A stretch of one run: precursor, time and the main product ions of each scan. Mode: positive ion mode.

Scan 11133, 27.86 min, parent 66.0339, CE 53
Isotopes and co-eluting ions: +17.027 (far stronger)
    66.0341, 999

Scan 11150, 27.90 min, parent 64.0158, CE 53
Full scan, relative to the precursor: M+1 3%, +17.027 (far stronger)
    50.2735, 837
    50.7695, 930
    51.2447, 864
    51.3586, 957
    52.4530, 898
    53.0714, 906
    55.1514, 843
    55.1886, 864
    55.3441, 867
    56.6287, 914
    57.5736, 999
    58.2313, 841
    58.3959, 804
    60.0422, 589
    60.2138, 945
    61.3022, 947
    62.0544, 953
    62.1409, 957

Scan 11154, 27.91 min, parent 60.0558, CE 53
    60.0449, 999
    60.0561, 659
    60.0812, 281
    60.5193, 10

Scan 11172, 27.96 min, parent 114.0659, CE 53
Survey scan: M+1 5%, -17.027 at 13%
    83.3251, 158
    102.7005, 157
    104.1219, 143
    114.0665, 999

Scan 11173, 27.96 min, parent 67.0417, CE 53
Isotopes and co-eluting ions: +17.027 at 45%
    62.3294, 897
    65.2314, 999

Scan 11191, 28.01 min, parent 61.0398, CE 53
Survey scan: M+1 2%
    53.9355, 10
    61.0401, 999

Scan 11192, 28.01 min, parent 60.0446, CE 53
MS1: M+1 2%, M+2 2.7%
    60.0448, 999
    60.0561, 560
    60.0812, 239

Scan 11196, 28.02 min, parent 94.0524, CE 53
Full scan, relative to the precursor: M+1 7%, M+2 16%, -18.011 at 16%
    66.5782, 885
    74.0235, 907
    75.3942, 999

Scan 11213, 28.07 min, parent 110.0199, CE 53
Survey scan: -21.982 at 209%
    52.4595, 539
    53.4156, 502
    55.9109, 513
    56.8807, 626
    69.1992, 625
    91.9486, 999
    98.2602, 601
    100.8098, 621

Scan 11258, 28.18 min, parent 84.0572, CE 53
    56.0500, 999
    74.0966, 602

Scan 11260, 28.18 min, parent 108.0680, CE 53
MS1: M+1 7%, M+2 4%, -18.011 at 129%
    58.6882, 733
    78.3603, 857
    83.5631, 999
    88.0830, 840
    91.1837, 773
    99.0399, 882

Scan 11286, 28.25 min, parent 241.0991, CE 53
    65.9053, 512
    71.9297, 516
    127.0129, 999
    128.0160, 645
    241.1016, 653

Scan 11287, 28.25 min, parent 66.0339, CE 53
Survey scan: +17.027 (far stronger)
    56.2955, 59
    66.0342, 999

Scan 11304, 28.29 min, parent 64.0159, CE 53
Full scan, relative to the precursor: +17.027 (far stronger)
    64.0186, 999

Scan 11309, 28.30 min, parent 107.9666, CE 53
    50.8905, 753
    54.8677, 793
    57.4881, 736
    67.0420, 837
    73.6491, 898
    76.7625, 844
    90.2084, 999

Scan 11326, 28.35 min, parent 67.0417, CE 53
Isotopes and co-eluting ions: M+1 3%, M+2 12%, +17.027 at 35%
    55.0854, 999

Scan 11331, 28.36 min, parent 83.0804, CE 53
    50.0751, 411
    59.8644, 445
    74.0966, 999

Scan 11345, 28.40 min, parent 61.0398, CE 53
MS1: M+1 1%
    60.0447, 8
    61.0401, 999
    61.0845, 15

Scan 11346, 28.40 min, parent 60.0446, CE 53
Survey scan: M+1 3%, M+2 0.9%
    60.0449, 999
    60.0561, 275
    60.0812, 171

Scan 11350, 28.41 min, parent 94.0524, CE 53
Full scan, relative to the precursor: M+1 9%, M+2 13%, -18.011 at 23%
    54.0343, 999
    90.9269, 528
    90.9553, 494
    91.9516, 879

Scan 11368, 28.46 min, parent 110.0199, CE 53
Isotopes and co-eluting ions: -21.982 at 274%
    51.9748, 853
    56.5847, 875
    57.2794, 825
    65.4523, 750
    73.4367, 999
    102.2324, 994

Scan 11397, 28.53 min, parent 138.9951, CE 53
    55.2712, 864
    57.1332, 922
    63.8563, 999
    72.9268, 872
    73.6538, 972

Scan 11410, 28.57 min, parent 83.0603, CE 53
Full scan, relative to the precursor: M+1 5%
    56.0500, 999

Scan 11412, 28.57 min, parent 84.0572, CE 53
    56.0500, 999
    61.0151, 259

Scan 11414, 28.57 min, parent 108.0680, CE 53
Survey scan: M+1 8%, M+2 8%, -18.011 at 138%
    60.4260, 837
    69.7435, 898
    69.8824, 976
    75.5902, 843
    76.7346, 861
    90.8511, 868
    94.5019, 999
    97.4162, 986

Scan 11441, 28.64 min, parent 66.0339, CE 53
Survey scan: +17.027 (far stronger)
    59.6033, 58
    66.0342, 999

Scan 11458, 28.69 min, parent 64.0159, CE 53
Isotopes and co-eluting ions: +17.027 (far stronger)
    56.2693, 896
    64.0183, 999

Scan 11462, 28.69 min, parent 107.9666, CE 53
    51.3598, 969
    51.7552, 862
    59.6505, 922
    74.6492, 973
    86.2519, 999

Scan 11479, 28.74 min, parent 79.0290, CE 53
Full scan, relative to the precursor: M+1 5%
    52.0187, 999

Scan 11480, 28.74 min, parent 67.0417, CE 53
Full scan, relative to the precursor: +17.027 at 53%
    63.3882, 612
    67.0420, 999

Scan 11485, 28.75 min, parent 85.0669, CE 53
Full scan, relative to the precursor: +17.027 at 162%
    53.6393, 892
    62.2850, 849
    76.5860, 999

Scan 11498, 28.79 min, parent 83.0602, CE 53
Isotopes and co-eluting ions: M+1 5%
    50.7806, 491
    83.0607, 999

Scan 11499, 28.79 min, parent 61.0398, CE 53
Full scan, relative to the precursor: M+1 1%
    61.0401, 999

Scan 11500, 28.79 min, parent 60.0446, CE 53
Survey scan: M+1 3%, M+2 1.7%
    60.0449, 999
    60.0561, 203
    60.0812, 156

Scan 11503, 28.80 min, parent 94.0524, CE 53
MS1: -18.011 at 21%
    54.0343, 773
    55.9116, 509
    91.9504, 999

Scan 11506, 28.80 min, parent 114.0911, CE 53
    96.8706, 168
    114.0919, 999

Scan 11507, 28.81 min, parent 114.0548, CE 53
    108.1079, 427
    114.0553, 999

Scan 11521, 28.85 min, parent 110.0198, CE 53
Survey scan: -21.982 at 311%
    50.7083, 866
    50.8425, 816
    51.0289, 973
    53.5592, 932
    54.0941, 835
    61.3870, 999
    65.5652, 958
    67.2644, 875
    69.1194, 994
    69.6969, 977
    105.9395, 987

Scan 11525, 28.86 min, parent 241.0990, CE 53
    91.9512, 641
    127.0128, 911
    128.0161, 999
    173.1667, 393

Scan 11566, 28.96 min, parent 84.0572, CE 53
    54.3361, 230
    54.8556, 272
    56.0499, 999
    57.5233, 231
    61.7873, 272

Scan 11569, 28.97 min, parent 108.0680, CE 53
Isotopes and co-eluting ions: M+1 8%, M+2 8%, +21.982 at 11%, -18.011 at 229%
    51.0727, 775
    57.0806, 821
    76.9210, 900
    91.9509, 999

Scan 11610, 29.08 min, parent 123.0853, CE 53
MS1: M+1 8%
    67.0515, 41
    80.0496, 135
    95.0685, 79
    96.0447, 62
    96.0748, 68
    123.0858, 999

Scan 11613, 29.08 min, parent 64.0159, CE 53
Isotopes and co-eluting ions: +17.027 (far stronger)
    53.5642, 999
    56.9579, 944
    59.6881, 951

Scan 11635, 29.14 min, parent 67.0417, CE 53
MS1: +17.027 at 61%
    50.4348, 987
    57.9394, 999

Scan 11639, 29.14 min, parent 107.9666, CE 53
    55.2642, 999
    59.1080, 888
    63.6582, 913

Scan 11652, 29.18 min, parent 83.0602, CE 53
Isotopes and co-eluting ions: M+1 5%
    74.0967, 999

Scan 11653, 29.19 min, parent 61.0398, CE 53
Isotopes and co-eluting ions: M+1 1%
    56.0070, 6
    61.0401, 999

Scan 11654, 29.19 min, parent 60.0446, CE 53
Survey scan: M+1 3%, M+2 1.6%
    60.0449, 999
    60.0560, 141
    60.0812, 127

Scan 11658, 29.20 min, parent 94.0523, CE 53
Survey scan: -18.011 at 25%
    54.5818, 999
    61.8445, 772

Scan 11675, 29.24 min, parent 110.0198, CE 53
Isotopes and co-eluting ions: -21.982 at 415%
    56.7604, 646
    76.0464, 589
    76.7271, 713
    90.7771, 692
    108.4011, 999

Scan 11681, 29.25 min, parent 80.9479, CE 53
    53.9980, 126
    54.0343, 999
    63.1353, 34
    65.1316, 34

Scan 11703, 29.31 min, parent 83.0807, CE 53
    53.5420, 661
    59.1088, 743
    64.7613, 688
    66.3108, 723
    74.0968, 999

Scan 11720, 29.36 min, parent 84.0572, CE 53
    56.0500, 999
    74.0967, 556

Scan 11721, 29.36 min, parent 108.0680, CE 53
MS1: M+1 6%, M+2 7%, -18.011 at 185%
    56.5872, 989
    65.1458, 986
    71.8125, 952
    88.3736, 932
    92.6550, 999

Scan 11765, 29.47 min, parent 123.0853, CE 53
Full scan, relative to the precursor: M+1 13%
    68.0578, 83
    80.0497, 147
    95.0688, 86
    96.0447, 79
    96.0749, 83
    117.0625, 45
    123.0860, 999

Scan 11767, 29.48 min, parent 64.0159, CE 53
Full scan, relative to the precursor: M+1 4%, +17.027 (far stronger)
    54.1152, 509
    64.0185, 999

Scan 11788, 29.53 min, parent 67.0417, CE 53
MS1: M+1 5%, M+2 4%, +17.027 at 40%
    52.3414, 914
    56.4199, 777
    56.7138, 999
    62.8925, 796

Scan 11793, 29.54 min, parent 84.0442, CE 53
    56.0500, 287
    84.0447, 999

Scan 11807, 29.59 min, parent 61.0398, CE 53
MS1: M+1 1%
    61.0401, 999
    61.0846, 12

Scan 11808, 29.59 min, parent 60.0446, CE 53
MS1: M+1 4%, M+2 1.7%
    60.0448, 999
    60.0561, 136
    60.0812, 168

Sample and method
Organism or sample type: Rattus norvegicus
Instrument: Thermo Q Exactive Orbitrap
Sample: time: 3 weeks treatment; treatment: vehicle (saline); material: serum; health: control (group housed); chromatography: HILIC; SeQuant ZIC-HILIC (150 x 2.1mm,5um); group: Control
Title: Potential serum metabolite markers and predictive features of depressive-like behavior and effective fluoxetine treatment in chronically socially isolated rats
